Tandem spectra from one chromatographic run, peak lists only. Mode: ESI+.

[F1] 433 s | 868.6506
            m/z  Intensität (%)
-------------------------------
        184.074              11
        810.600             100
        868.644              25

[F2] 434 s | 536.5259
            m/z  Intensität (%)
-------------------------------
        252.265               2
        253.274               3
        254.278               1
        264.268              18
        265.272              31
        266.274              18
        271.284               1
        281.050               2
        282.277               2
        283.284               4
        284.288               4
        506.524               3
        518.518               7
        519.130               2
        536.529             100

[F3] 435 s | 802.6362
            m/z  Intensität (%)
-------------------------------
        184.073              19
        385.271               3
        744.588             100
        802.630              57

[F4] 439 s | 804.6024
            m/z  Intensität (%)
-------------------------------
        184.074              15
        746.604             100

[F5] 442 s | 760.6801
            m/z  Intensität (%)
-------------------------------
         86.098               2
        125.000               5
        184.074             100
        185.077              31
        742.628               9
        758.190               5

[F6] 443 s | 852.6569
            m/z  Intensität (%)
-------------------------------
        184.073              12
        794.603             100
        852.644              37

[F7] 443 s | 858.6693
            m/z  Intensität (%)
-------------------------------
        184.074              13
        675.521               2
        799.520               4
        800.612             100

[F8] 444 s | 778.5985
            m/z  Intensität (%)
-------------------------------
        184.073               3
        294.317               3
        307.299               4
        361.273              13
        387.290             100
        392.292              41
        418.308               9
        466.330               2
        510.297               8
        579.529               3
        637.554              61
        720.583               5
        760.563               4
        776.096               2

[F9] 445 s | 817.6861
            m/z  Intensität (%)
-------------------------------
        184.074              37
        465.343               4
        758.561               4
        759.560              11
        759.633             100

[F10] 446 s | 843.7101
            m/z  Intensität (%)
-------------------------------
        184.074              21
        785.652             100
        843.704              12

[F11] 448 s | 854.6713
            m/z  Intensität (%)
-------------------------------
        184.073              11
        796.618             100
        854.667              16

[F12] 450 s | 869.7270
            m/z  Intensität (%)
-------------------------------
        184.074              17
        811.585               2
        811.666             100
        869.718              15

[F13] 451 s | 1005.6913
            m/z  Intensität (%)
-------------------------------
        184.074              12
        810.595               3
        811.589               8
        811.666             100
       1005.693              23

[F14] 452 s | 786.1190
            m/z  Intensität (%)
-------------------------------
        125.000               3
        184.074             100
        185.077               3
        767.639               2

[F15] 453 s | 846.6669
            m/z  Intensität (%)
-------------------------------
        184.074              10
        788.613             100
        846.663              18

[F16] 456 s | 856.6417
            m/z  Intensität (%)
-------------------------------
        184.073              13
        797.623               1
        798.627              23
        853.895               1
        856.639             100

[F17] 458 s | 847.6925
            m/z  Intensität (%)
-------------------------------
        184.074              11
        788.611               9
        789.618             100

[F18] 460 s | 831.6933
            m/z  Intensität (%)
-------------------------------
        184.073              32
        773.648              66
        831.693             100

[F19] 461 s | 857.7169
            m/z  Intensität (%)
-------------------------------
        184.073              22
        195.036              30
        799.660             100

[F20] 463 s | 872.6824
            m/z  Intensität (%)
-------------------------------
        184.074              12
        814.629             100

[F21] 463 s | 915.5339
            m/z  Intensität (%)
-------------------------------
         59.063               4
        195.036              10
        253.089              33
        721.502             100
        857.468               6
        857.642               6
        915.533              12

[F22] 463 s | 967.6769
            m/z  Intensität (%)
-------------------------------
        184.075              13
        773.650             100
        967.676              28

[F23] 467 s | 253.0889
            m/z  Intensität (%)
-------------------------------
         59.063              42
         88.938               2
        116.968              64
        134.978               5
        152.991               2
        195.037             100
        253.090              12

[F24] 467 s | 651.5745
            m/z  Intensität (%)
-------------------------------
         59.063             100
        195.036              36
        253.079               7
        452.367               6
        457.303              12

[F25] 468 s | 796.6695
            m/z  Intensität (%)
-------------------------------
        184.073              80
        262.252              24
        598.591              13
        613.570              15
        616.599              45
        634.610               6
        655.557               6
        736.570               3
        737.556              38
        778.651             100

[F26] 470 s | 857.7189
            m/z  Intensität (%)
-------------------------------
        184.074              17
        799.665             100

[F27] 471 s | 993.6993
            m/z  Intensität (%)
-------------------------------
        184.074              13
        799.666             100
        933.632              16

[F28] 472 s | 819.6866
            m/z  Intensität (%)
-------------------------------
        184.073              42
        185.079               3
        586.601               2
        604.602               8
        612.609               7
        630.625               7
        636.621               5
        760.613              18
        761.583             100
        790.114              16
        817.083               2

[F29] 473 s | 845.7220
            m/z  Intensität (%)
-------------------------------
        184.074              19
        787.666             100
        845.719              13

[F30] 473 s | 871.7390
            m/z  Intensität (%)
-------------------------------
        184.074              17
        813.682             100
        871.736              13

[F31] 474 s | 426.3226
            m/z  Intensität (%)
-------------------------------
         86.098               1
        118.919               2
        162.948              11
        180.958               2
        184.078               3
        222.024               3
        240.017               1
        240.038               2
        264.269              10
        307.204               1
        396.781               2
        404.312               1
        411.099               1
        417.314              14
        426.320             100

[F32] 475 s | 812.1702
            m/z  Intensität (%)
-------------------------------
        184.074             100
        185.076               7
        264.272              11
        265.272               8
        613.609               7
        614.622               2
        626.582              26
        627.564               6
        627.591               6
        628.543               3
        628.591              10
        631.623              20
        652.602              11
        653.601              14
        750.579              28
        751.583              14
        752.575              13
        752.609               5
        753.542               2
        753.579               3
        776.594              26
        777.591              14
        777.628               2
        782.638               3
        787.665              59
        788.670              48
        793.673              42
        794.672               5
        794.711               2
        809.648              97
        810.647              84
        812.164              24

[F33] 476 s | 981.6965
            m/z  Intensität (%)
-------------------------------
        184.074              13
        787.597               3
        787.668             100
        981.695              25

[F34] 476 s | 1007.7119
            m/z  Intensität (%)
-------------------------------
        184.074              12
        813.684             100
       1007.710              23

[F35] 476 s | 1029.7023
            m/z  Intensität (%)
-------------------------------
        652.592               3
        776.593              13
        835.664             100
       1029.694              19

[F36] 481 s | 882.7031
            m/z  Intensität (%)
-------------------------------
        184.073              10
        824.651             100
        882.702              18

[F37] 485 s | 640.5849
            m/z  Intensität (%)
-------------------------------
        339.287              17
        340.292              41
        341.298              31
        603.551               2
        604.519               4
        605.542              73
        623.545               8
        640.582             100

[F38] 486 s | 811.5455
            m/z  Intensität (%)
-------------------------------
        184.073              79
        217.018              31
        262.253              12
        263.257               7
        264.268               3
        601.609               3
        612.608               3
        613.610              11
        617.509              79
        628.536               2
        628.593              16
        630.615               6
        631.620              38
        649.629               7
        652.602               3
        750.581               6
        751.578               4
        752.585              40
        776.594               3
        787.662              13
        792.674               3
        793.672             100
        809.030               3
        809.648              22
        811.543              53

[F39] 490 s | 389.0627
            m/z  Intensität (%)
-------------------------------
        116.969              25
        134.979               4
        195.037             100
        371.054              20

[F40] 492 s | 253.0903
            m/z  Intensität (%)
-------------------------------
         59.063              42
        114.954               3
        116.968              66
        134.979               5
        152.990               2
        195.037             100
        253.092              10

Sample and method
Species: Homo sapiens
Method: positive mode QTOF
Material: fasted plasma
Clinical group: bipolar disorder (type I)
Data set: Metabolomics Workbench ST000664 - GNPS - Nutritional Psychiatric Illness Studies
